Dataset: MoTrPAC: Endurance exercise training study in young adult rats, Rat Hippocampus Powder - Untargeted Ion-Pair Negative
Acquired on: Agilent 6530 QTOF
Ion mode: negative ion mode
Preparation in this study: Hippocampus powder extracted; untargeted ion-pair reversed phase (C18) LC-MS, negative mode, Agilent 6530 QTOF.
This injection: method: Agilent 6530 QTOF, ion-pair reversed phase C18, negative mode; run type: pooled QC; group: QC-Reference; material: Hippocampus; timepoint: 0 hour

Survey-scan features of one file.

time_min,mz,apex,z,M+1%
2.41,288.077,1.4e3,-,-
2.41,132.924,1.4e3,-,-
2.41,388.052,1.4e3,-,-
2.41,643.175,1.3e3,-,-
2.41,517.139,1.3e3,-,-
2.41,539.128,1.2e3,-,-
2.41,261.979,1.2e3,-,-
2.41,375.122,1.1e3,-,-
2.41,538.126,1.1e3,-,-
2.41,505.087,1.1e3,-,-
2.41,499.067,1.0e3,-,-
2.41,649.191,1.0e3,-,-
2.41,787.142,9.9e2,-,-
2.41,536.055,9.7e2,-,-
2.41,606.123,8.5e2,-,-
2.43,541.129,2.5e3,-,-
2.43,694.207,2.1e3,-,-
2.43,215.063,1.8e3,-,-
2.43,699.119,1.4e3,-,-
2.43,430.162,1.3e3,-,-
2.43,631.219,1.2e3,-,-
2.43,696.207,1.1e3,-,-
2.43,506.146,1.1e3,-,-
2.43,621.126,1.0e3,-,-
2.43,620.122,1.0e3,-,-
2.43,428.075,8.9e2,-,-
2.44,781.113,1.4e3,-,-
2.44,576.105,1.4e3,-,-
2.44,458.103,1.3e3,-,-
2.44,705.136,1.3e3,-,-
2.44,543.123,1.3e3,-,-
2.44,619.114,1.3e3,-,-
2.46,472.125,1.7e3,-,-
2.46,430.077,1.6e3,-,-
2.46,560.145,1.4e3,-,-
2.46,554.128,1.3e3,-,-
2.48,370.080,2.2e3,-,-
2.48,552.060,1.9e3,-,-
2.48,546.040,1.8e3,-,-
2.48,325.066,1.5e3,-,-
2.48,401.051,1.5e3,-,-
2.48,528.004,1.0e3,-,-
2.48,710.043,9.9e2,-,-
2.48,540.104,8.5e2,-,-
2.49,359.004,2.2e3,-,-
2.49,423.034,1.9e3,-,-
2.49,505.036,1.3e3,-,-
2.49,390.056,1.0e3,-,-
2.49,549.052,9.7e2,-,-
2.51,441.007,1.7e3,-,-
2.54,732.933,1.4e3,-,-
2.54,576.941,1.3e3,-,-
2.54,620.999,1.1e3,-,-
2.54,531.978,1.0e3,-,-
2.54,392.965,9.7e2,-,-
2.56,556.969,2.6e3,-,-
2.56,480.985,2.1e3,-,-
2.56,638.973,1.8e3,-,-
2.56,234.975,1.8e3,-,-
2.56,456.993,1.6e3,-,-
2.56,511.951,1.5e3,-,-
2.56,516.987,1.1e3,-,-
2.56,658.939,1.1e3,-,-
2.56,482.980,9.5e2,-,-
2.56,631.962,9.4e2,-,-
2.56,572.938,8.6e2,-,-
2.56,236.971,8.4e2,-,-
2.58,474.967,2.0e3,-,-
2.58,381.009,1.9e3,-,-
2.58,476.966,1.2e3,-,-
2.58,478.981,9.8e2,-,-
2.58,716.954,9.8e2,-,-
2.58,610.910,9.6e2,-,-
2.58,796.955,9.1e2,-,-
2.58,730.932,8.7e2,-,-
2.58,518.960,8.6e2,-,-
2.59,463.011,2.4e3,-,-
2.59,538.997,1.6e3,-,-
2.59,299.006,1.5e3,-,-
2.59,734.925,1.2e3,-,-
2.59,562.987,1.2e3,-,-
2.59,532.917,9.7e2,-,-
2.59,616.925,9.5e2,-,-
2.59,514.956,9.5e2,-,-
2.59,554.970,8.8e2,-,-
2.59,652.920,8.6e2,-,-
2.59,114.935,8.5e2,-,-
2.61,558.965,1.4e3,-,-
2.61,674.944,1.0e3,-,-
2.61,736.920,9.1e2,-,-
2.61,611.926,8.6e2,-,-
2.63,656.949,2.0e3,1,32
2.63,574.946,1.7e3,-,-
2.63,498.985,1.5e3,-,-
2.63,374.991,1.5e3,-,-
2.63,398.981,1.3e3,-,-
2.63,720.979,1.2e3,-,-
2.63,632.959,1.1e3,-,-
2.63,422.997,1.1e3,-,-
2.63,550.889,1.0e3,-,-
2.63,714.954,1.0e3,-,-
2.63,680.960,1.0e3,-,-
2.63,694.907,8.7e2,-,-
2.63,550.952,8.7e2,-,-
2.63,494.937,8.5e2,-,-
2.63,447.922,8.3e2,-,-
2.64,400.979,8.5e2,-,-
2.64,600.952,8.4e2,-,-
2.66,516.954,1.4e3,-,-
2.66,858.918,9.9e2,-,-
2.68,456.997,1.4e3,-,-
2.68,532.927,9.9e2,-,-
2.68,605.911,9.3e2,-,-
2.71,614.921,9.4e2,-,-
2.76,159.940,1.5e3,-,-
2.76,217.855,8.9e2,-,-
2.86,516.950,9.2e2,-,-
2.89,134.895,8.5e2,-,-
3.01,129.060,1.3e3,-,-
3.04,99.926,1.9e3,-,-
3.06,381.010,1.2e3,-,-
3.06,504.956,8.4e2,-,-
3.13,1035.935,3.2e3,-,-
3.13,1062.017,2.9e3,-,-
3.13,201.957,1.3e3,-,-
3.16,299.006,1.2e3,-,-
3.18,216.854,2.5e3,-,-
3.18,574.944,1.2e3,-,-
3.21,658.939,9.8e2,-,-
3.23,463.020,9.5e2,-,-
3.23,518.951,8.9e2,-,-
3.23,562.984,8.8e2,-,-
3.24,576.938,1.1e3,-,-
3.26,156.945,1.2e3,-,-
3.26,534.921,1.1e3,-,-
3.26,614.917,9.1e2,-,-
3.28,592.939,1.1e3,-,-
3.28,416.981,1.1e3,-,-
3.28,114.934,9.0e2,-,-
3.29,532.922,9.5e2,-,-
3.31,476.964,1.0e3,-,-
3.33,518.952,1.1e3,-,-
3.33,536.922,8.4e2,-,-
3.34,498.984,1.7e3,-,-
3.36,474.967,1.6e3,-,-
3.36,505.001,1.2e3,-,-
3.36,575.942,8.7e2,-,-
3.38,234.976,2.1e3,-,-
3.38,514.953,9.6e2,-,-
3.39,605.913,1.0e3,1,47
3.41,117.929,9.2e2,-,-
3.43,447.919,9.7e2,-,-
3.44,159.940,1.5e3,-,-
3.44,291.988,8.3e2,-,-
3.44,531.981,8.3e2,-,-
3.48,573.966,8.6e2,-,-
3.49,434.952,1.1e3,-,-
3.49,534.929,1.0e3,-,-
3.51,99.926,2.2e3,-,-
3.51,217.003,2.2e3,-,-
3.51,422.997,1.3e3,-,-
3.51,511.951,1.3e3,-,-
3.51,580.986,1.2e3,-,-
3.51,610.910,9.7e2,-,-
3.51,638.969,9.6e2,-,-
3.53,516.954,2.0e3,-,-
3.53,576.931,1.2e3,-,-
3.53,429.950,1.1e3,-,-
3.53,392.965,1.0e3,-,-
3.53,690.908,9.4e2,-,-
3.53,199.850,8.8e2,-,-
3.53,59.014,8.8e2,-,-
3.54,510.936,1.1e3,-,-
3.54,558.961,9.8e2,-,-
3.54,608.907,8.7e2,-,-
3.54,447.923,8.6e2,-,-
3.56,732.928,9.0e2,-,-
3.56,365.918,8.9e2,-,-
3.56,693.923,8.9e2,-,-
3.56,538.996,8.5e2,-,-
3.57,435.967,1.1e3,-,-
3.57,576.939,1.1e3,-,-
3.57,692.915,9.0e2,-,-
3.59,574.947,1.3e3,-,-
3.59,593.948,9.1e2,-,-
3.61,529.924,1.7e3,-,-
3.61,530.923,1.2e3,-,-
3.61,656.956,9.4e2,-,-
3.61,201.957,8.6e2,-,-
3.62,443.036,1.4e3,-,-
3.62,598.956,1.2e3,-,-
3.62,381.010,1.0e3,-,-
3.66,425.063,8.7e2,-,-
3.67,267.073,2.0e3,-,-
3.67,124.008,1.9e3,-,-
3.67,134.895,1.2e3,-,-
3.71,102.057,1.4e3,-,-
3.71,740.000,9.0e2,-,-
3.72,414.126,1.8e3,1,26
3.72,353.028,1.8e3,-,-
3.72,678.061,1.5e3,-,-
3.72,1094.035,9.8e2,-,-
3.72,1114.009,8.7e2,1,60
3.72,557.980,8.6e2,-,-
3.74,331.046,2.9e3,-,-
3.74,183.971,2.6e3,-,-
3.74,132.923,1.6e3,-,-
3.74,723.030,1.6e3,1,38
3.74,201.981,1.5e3,-,-
3.74,215.960,1.5e3,-,-
3.74,367.000,1.4e3,-,-
3.74,907.032,1.1e3,1,69
3.74,925.001,1.1e3,-,-
3.74,700.046,1.0e3,1,61
3.76,515.045,1.5e3,-,-
3.76,516.048,1.2e3,-,-
3.76,715.011,1.2e3,1,71
3.76,706.063,1.1e3,-,-
3.76,349.018,8.6e2,-,-
3.77,722.028,1.6e3,-,-
3.77,537.029,1.4e3,-,-
3.77,346.011,1.3e3,-,-
3.77,703.052,1.2e3,1,40
3.77,891.061,1.1e3,1,80
3.77,337.063,1.0e3,-,-
3.77,884.043,8.6e2,-,-
3.79,367.997,8.5e2,-,-
3.81,707.064,1.1e3,-,-
3.81,522.062,9.1e2,-,-
3.84,436.109,2.0e3,-,-
3.84,955.975,8.3e2,-,-
3.86,124.008,2.0e3,-,-
3.86,440.028,1.0e3,-,-
3.87,199.851,1.4e3,-,-
3.87,535.154,1.1e3,-,-
3.87,1122.957,8.7e2,-,-
3.89,422.993,8.9e2,-,-
3.91,492.941,1.0e3,-,-
3.91,434.950,8.8e2,-,-
3.91,136.893,8.3e2,-,-
3.92,611.920,9.0e2,-,-
3.94,134.895,2.1e3,-,-
3.94,474.967,1.4e3,-,-
3.94,580.985,9.4e2,-,-
3.96,613.912,8.7e2,-,-
3.97,456.994,1.3e3,-,-
3.97,531.979,1.1e3,-,-
3.97,631.952,9.5e2,-,-
3.97,658.938,8.8e2,-,-
3.99,480.984,1.2e3,-,-
3.99,705.889,9.5e2,-,-
3.99,680.960,8.3e2,-,-
4.01,118.925,1.6e3,-,-
4.01,159.940,1.6e3,-,-
4.01,498.984,1.2e3,-,-
4.01,608.911,9.2e2,1,61
4.01,590.865,8.9e2,-,-
4.04,574.946,1.3e3,-,-
4.06,374.993,1.2e3,-,-
4.06,655.970,8.4e2,-,-
4.07,616.929,1.1e3,-,-
4.07,625.880,1.1e3,-,-
4.07,494.941,1.0e3,-,-
4.07,729.890,9.0e2,-,-
4.07,558.963,9.0e2,-,-
4.09,381.010,1.4e3,-,-
4.09,511.952,1.3e3,-,-
4.09,492.945,1.2e3,-,-
4.09,638.972,1.0e3,-,-
4.09,611.926,9.3e2,-,-
4.09,534.925,8.8e2,-,-
4.09,652.922,8.8e2,-,-
4.09,707.874,8.4e2,-,-
4.11,429.949,1.3e3,-,-
4.11,456.998,1.0e3,-,-
4.11,705.875,8.4e2,-,-
4.12,556.972,1.6e3,-,-
4.12,392.964,1.5e3,-,-
4.12,531.920,1.5e3,-,-
4.12,576.941,1.3e3,-,-
4.12,634.881,1.2e3,-,-
4.12,632.955,9.3e2,-,-
4.12,472.966,9.1e2,-,-
4.14,217.003,2.1e3,-,-
4.14,687.913,1.2e3,-,-
4.14,623.884,1.1e3,-,-
4.14,538.998,1.0e3,-,-
4.14,398.980,1.0e3,-,-
4.14,511.956,9.9e2,-,-
4.14,299.005,9.4e2,-,-
4.16,605.910,1.4e3,-,-
4.16,573.967,9.4e2,-,-
4.16,603.912,9.0e2,-,-
4.19,529.924,1.7e3,-,-
4.19,141.017,1.2e3,-,-
4.19,435.968,9.9e2,-,-
4.21,516.953,1.3e3,-,-
4.22,124.008,2.7e3,-,-
4.22,130.944,1.2e3,-,-
4.24,447.921,9.2e2,-,-
4.27,365.918,8.9e2,-,-
4.31,115.921,1.1e3,-,-
4.31,317.979,9.9e2,-,-
4.34,231.956,2.6e3,-,-
4.34,436.052,1.2e3,-,-
4.41,183.016,2.6e3,-,-
4.41,266.947,1.5e3,-,-
4.44,197.032,2.2e3,-,-
4.47,167.021,3.1e3,-,-
4.49,165.005,2.9e3,-,-
4.49,576.940,1.1e3,-,-
4.52,498.983,1.0e3,-,-
4.52,390.965,9.9e2,-,-
4.52,412.933,9.8e2,-,-
4.54,650.925,9.9e2,-,-
4.54,156.946,8.4e2,-,-
4.56,516.955,9.8e2,-,-
4.56,687.909,9.0e2,-,-
4.56,381.009,8.5e2,-,-
4.57,531.980,1.2e3,-,-
4.57,392.965,8.9e2,-,-
4.59,234.976,1.9e3,-,-
4.59,698.941,9.6e2,-,-
4.59,572.940,8.8e2,-,-
4.59,611.923,8.3e2,-,-
4.62,455.993,1.2e3,-,-
4.62,410.938,8.4e2,-,-
4.64,141.017,1.7e3,-,-
4.64,232.974,8.8e2,-,-
4.66,447.922,1.4e3,-,-
4.66,574.948,1.1e3,-,-
4.66,580.983,9.2e2,-,-
4.66,492.948,9.0e2,-,-
4.67,580.026,1.3e3,-,-
4.67,351.133,1.2e3,-,-
4.67,634.978,1.2e3,-,-
4.67,486.067,1.1e3,-,-
4.67,1122.956,8.3e2,-,-
4.69,164.072,2.3e3,-,-
4.69,442.083,1.8e3,-,-
4.69,322.062,1.4e3,-,-
4.69,422.037,1.4e3,-,-
4.69,504.038,1.3e3,-,-
4.69,509.123,1.1e3,-,-
4.69,537.002,1.1e3,-,-
4.69,527.095,1.0e3,-,-
4.71,337.026,1.4e3,-,-
4.71,419.029,1.4e3,-,-
4.71,427.121,1.3e3,-,-
4.71,117.929,1.2e3,-,-
4.71,667.933,1.1e3,-,-
4.71,586.041,1.0e3,-,-
4.71,470.976,1.0e3,-,-
4.71,454.998,9.0e2,-,-
4.71,340.034,8.6e2,-,-
4.72,404.064,1.6e3,-,-
4.72,501.030,1.4e3,-,-
4.72,199.851,1.1e3,-,-
4.72,246.075,1.1e3,-,-
4.72,480.051,1.0e3,-,-
4.72,496.020,9.3e2,-,-
4.72,749.932,9.0e2,-,-
4.72,476.962,9.0e2,-,-
4.72,1080.942,9.0e2,-,-
4.74,130.945,2.0e3,-,-
4.74,552.977,1.1e3,-,-
4.74,491.964,9.8e2,-,-
4.76,713.962,1.0e3,-,-
4.81,611.926,1.1e3,-,-
4.82,463.012,8.9e2,-,-
4.82,530.926,8.9e2,-,-
4.82,492.941,8.3e2,-,-
4.84,525.905,1.0e3,-,-
4.86,114.949,8.5e2,-,-
4.87,511.951,1.2e3,-,-
4.87,410.938,1.0e3,-,-
4.89,392.966,1.2e3,-,-
4.92,573.966,9.5e2,-,-
4.92,505.935,9.3e2,-,-
4.94,574.943,1.2e3,-,-
4.94,523.907,1.1e3,-,-
4.94,645.090,9.0e2,-,-
4.94,772.905,8.6e2,-,-
4.96,569.102,1.6e3,-,-
4.96,823.850,8.5e2,-,-
4.97,216.854,1.5e3,-,-
4.99,531.921,9.3e2,-,-
5.01,605.035,1.4e3,1,41
5.01,774.168,8.9e2,-,-
5.01,687.911,8.9e2,-,-
5.04,428.027,1.1e3,-,-
5.04,625.878,8.7e2,-,-
5.04,536.920,8.4e2,-,-
5.06,529.925,2.1e3,-,-
5.07,556.972,1.4e3,-,-
5.07,429.949,1.3e3,-,-
5.07,160.940,8.9e2,-,-
5.07,586.928,8.5e2,-,-
5.11,511.953,1.4e3,-,-
5.11,498.983,1.3e3,-,-
